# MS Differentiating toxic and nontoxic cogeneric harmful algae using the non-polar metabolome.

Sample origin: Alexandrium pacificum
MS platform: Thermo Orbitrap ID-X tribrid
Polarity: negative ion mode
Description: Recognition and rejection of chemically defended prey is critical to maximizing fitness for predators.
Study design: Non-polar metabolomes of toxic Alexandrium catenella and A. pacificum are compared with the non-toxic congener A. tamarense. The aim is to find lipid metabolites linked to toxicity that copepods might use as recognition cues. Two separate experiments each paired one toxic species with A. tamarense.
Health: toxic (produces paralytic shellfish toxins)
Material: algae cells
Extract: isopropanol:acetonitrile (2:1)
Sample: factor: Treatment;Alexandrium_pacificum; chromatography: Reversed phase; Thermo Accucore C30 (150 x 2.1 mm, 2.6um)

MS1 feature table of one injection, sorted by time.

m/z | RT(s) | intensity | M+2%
485.274 | 269 | 3.7e5 | -
173.435 | 269 | 3.2e5 | -
650.617 | 269 | 2.5e5 | -
793.514 | 269 | 1.7e5 | -
721.526 | 269 | 1.7e5 | -
1103.729 | 269 | 1.6e5 | -
694.607 | 269 | 1.5e5 | -
744.519 | 270 | 2.4e5 | -
642.490 | 270 | 2.3e5 | -
692.628 | 270 | 2.2e5 | -
659.505 | 270 | 2.1e5 | -
815.510 | 270 | 1.8e5 | -
749.630 | 270 | 1.8e5 | -
775.682 | 270 | 1.7e5 | -
698.477 | 270 | 1.5e5 | -
691.563 | 270 | 7.5e5 | 19
607.567 | 270 | 5.5e5 | -
505.352 | 270 | 4.6e5 | -
745.574 | 270 | 3.1e5 | -
903.636 | 270 | 2.6e5 | -
771.451 | 270 | 2.4e5 | -
721.635 | 270 | 2.3e5 | -
339.326 | 270 | 2.2e5 | -
843.672 | 270 | 2.2e5 | -
705.640 | 270 | 2.0e5 | -
779.535 | 270 | 1.8e5 | -
523.359 | 270 | 1.6e5 | -
635.561 | 270 | 1.6e5 | -
1330.027 | 270 | 1.6e5 | -
775.646 | 270 | 1.5e5 | -
689.645 | 270 | 1.4e5 | -
1393.996 | 270 | 1.4e5 | -
649.614 | 271 | 4.7e5 | -
705.531 | 271 | 4.4e5 | -
739.563 | 271 | 3.2e5 | -
951.803 | 271 | 3.0e5 | -
713.547 | 271 | 2.0e5 | -
725.557 | 271 | 1.9e5 | -
575.431 | 271 | 1.7e5 | -
632.489 | 271 | 1.6e5 | -
702.503 | 271 | 1.5e5 | -
1254.968 | 271 | 1.4e5 | -
293.176 | 271 | 5.1e5 | -
1243.934 | 271 | 3.9e5 | 39
481.463 | 271 | 3.8e5 | -
735.651 | 271 | 3.0e5 | -
1485.102 | 271 | 2.9e5 | -
453.395 | 271 | 2.7e5 | -
842.660 | 271 | 2.4e5 | -
829.563 | 271 | 2.1e5 | -
749.666 | 271 | 1.8e5 | -
425.364 | 271 | 1.7e5 | -
717.579 | 272 | 4.1e5 | -
940.613 | 272 | 4.0e5 | -
763.682 | 272 | 2.5e5 | -
709.505 | 272 | 2.1e5 | -
875.553 | 273 | 1.0e6 | 21
1385.070 | 273 | 3.7e5 | 33
639.484 | 273 | 2.6e5 | -
1099.273 | 273 | 6.8e5 | 68
844.595 | 273 | 3.9e5 | -
841.656 | 274 | 3.6e5 | -
674.468 | 274 | 2.2e5 | -
971.554 | 274 | 1.5e5 | -
840.582 | 274 | 3.6e5 | 20
953.652 | 274 | 3.3e5 | -
1297.942 | 274 | 2.8e5 | 43
495.479 | 274 | 2.6e5 | -
682.526 | 274 | 2.0e5 | -
584.489 | 274 | 1.8e5 | -
1323.941 | 274 | 1.8e5 | -
788.545 | 275 | 5.8e5 | 30
549.490 | 275 | 3.9e5 | -
551.506 | 275 | 2.2e5 | -
818.556 | 275 | 2.0e5 | -
663.484 | 275 | 1.9e5 | -
577.556 | 275 | 1.7e5 | -
624.520 | 275 | 1.7e5 | -
1123.730 | 275 | 1.6e5 | -
1501.138 | 275 | 1.6e5 | -
800.589 | 276 | 8.3e5 | 16
566.478 | 276 | 4.8e5 | -
774.573 | 276 | 4.7e5 | -
683.489 | 276 | 4.0e5 | -
509.459 | 276 | 3.7e5 | -
816.540 | 276 | 2.7e5 | -
493.463 | 276 | 2.7e5 | -
626.536 | 276 | 1.5e5 | -
1502.088 | 276 | 1.5e5 | -
763.514 | 276 | 8.2e5 | 28
708.561 | 276 | 6.7e5 | -
705.531 | 276 | 5.0e5 | -
576.499 | 276 | 4.7e5 | -
612.476 | 276 | 3.3e5 | 34
690.492 | 276 | 2.6e5 | -
665.609 | 277 | 4.7e5 | -
887.520 | 277 | 3.1e5 | -
736.483 | 277 | 2.5e5 | -
550.494 | 277 | 1.7e5 | -
909.517 | 277 | 1.6e5 | -
798.610 | 278 | 5.2e5 | -
691.624 | 278 | 3.2e5 | -
647.598 | 278 | 2.4e5 | -
830.564 | 278 | 1.4e5 | -
783.521 | 278 | 7.8e5 | 17
879.578 | 278 | 4.2e5 | -
726.500 | 278 | 2.3e5 | -
1113.655 | 278 | 2.1e5 | -
650.536 | 278 | 2.0e5 | -
727.496 | 279 | 8.7e5 | 13
824.553 | 279 | 7.2e5 | 15
842.555 | 279 | 4.6e5 | -
844.571 | 279 | 4.5e5 | -
299.099 | 279 | 4.1e5 | -
827.528 | 279 | 3.3e5 | -
774.529 | 279 | 3.2e5 | -
666.612 | 279 | 2.8e5 | -
637.552 | 279 | 1.8e5 | -
839.641 | 279 | 1.7e5 | -
823.550 | 279 | 1.6e5 | -
703.496 | 279 | 7.5e5 | 15
749.492 | 279 | 3.9e5 | 36
873.498 | 279 | 3.2e5 | -
901.566 | 279 | 2.2e5 | -
1132.627 | 279 | 1.6e5 | -
802.531 | 280 | 4.5e5 | -
1135.350 | 280 | 2.6e5 | -
734.519 | 280 | 2.1e5 | -
702.508 | 280 | 6.7e5 | 45
780.509 | 281 | 4.2e5 | -
656.502 | 281 | 1.7e5 | -
1311.081 | 281 | 3.4e5 | 33
760.504 | 281 | 2.6e5 | -
689.584 | 281 | 2.2e5 | -
663.568 | 281 | 1.8e5 | -
849.574 | 281 | 1.5e5 | -
1252.044 | 282 | 8.4e5 | 42
751.693 | 282 | 7.4e5 | 15
843.672 | 282 | 3.1e5 | -
1074.621 | 282 | 2.7e5 | -
1657.166 | 282 | 1.8e5 | -
743.532 | 282 | 1.7e5 | 69
497.433 | 282 | 1.5e5 | -
674.517 | 282 | 6.9e5 | 16
1110.965 | 282 | 3.8e5 | 35
1214.025 | 282 | 3.7e5 | 34
669.436 | 282 | 3.5e5 | -
566.478 | 282 | 3.5e5 | -
1337.097 | 282 | 2.6e5 | 54
677.515 | 282 | 2.5e5 | -
673.521 | 282 | 2.0e5 | -
951.513 | 282 | 1.9e5 | -
703.527 | 282 | 1.6e5 | -
1097.880 | 283 | 5.0e5 | -
1039.565 | 283 | 3.2e5 | -
1123.879 | 283 | 2.3e5 | -
704.547 | 284 | 4.6e5 | -
754.563 | 284 | 3.3e5 | -
1365.057 | 284 | 2.9e5 | 37
937.611 | 284 | 2.5e5 | -
507.443 | 284 | 2.4e5 | -
557.442 | 284 | 1.6e5 | -
759.589 | 284 | 2.2e5 | -
871.609 | 284 | 1.8e5 | -
785.534 | 284 | 1.5e5 | -
646.472 | 285 | 6.4e5 | -
959.913 | 285 | 4.1e5 | 25
829.522 | 285 | 3.4e5 | -
514.460 | 285 | 2.5e5 | -
983.913 | 285 | 1.5e5 | -
680.628 | 286 | 1.7e5 | -
924.657 | 286 | 6.9e5 | 25
855.537 | 286 | 4.4e5 | -
565.456 | 286 | 3.6e5 | -
1007.913 | 286 | 1.9e5 | -
1007.612 | 286 | 1.8e5 | -
660.515 | 286 | 1.7e5 | -
715.515 | 286 | 1.7e5 | -
745.526 | 286 | 1.5e5 | -
699.476 | 287 | 7.2e5 | 14
752.515 | 287 | 6.6e5 | -
963.626 | 287 | 3.0e5 | -
1085.945 | 287 | 3.0e5 | -
634.477 | 287 | 2.5e5 | -
867.546 | 287 | 2.4e5 | -
789.529 | 287 | 1.7e5 | -
1374.012 | 287 | 1.5e5 | -
1240.021 | 287 | 1.4e5 | -
654.531 | 287 | 5.3e5 | -
627.464 | 287 | 4.0e5 | -
686.477 | 287 | 3.7e5 | 33
823.482 | 287 | 2.2e5 | -
1124.660 | 287 | 2.2e5 | -
650.617 | 287 | 2.0e5 | -
672.488 | 287 | 2.0e5 | -
1010.694 | 287 | 1.9e5 | -
923.525 | 287 | 1.6e5 | -
684.524 | 288 | 6.9e5 | 10
745.468 | 288 | 3.2e5 | -
679.624 | 288 | 3.0e5 | -
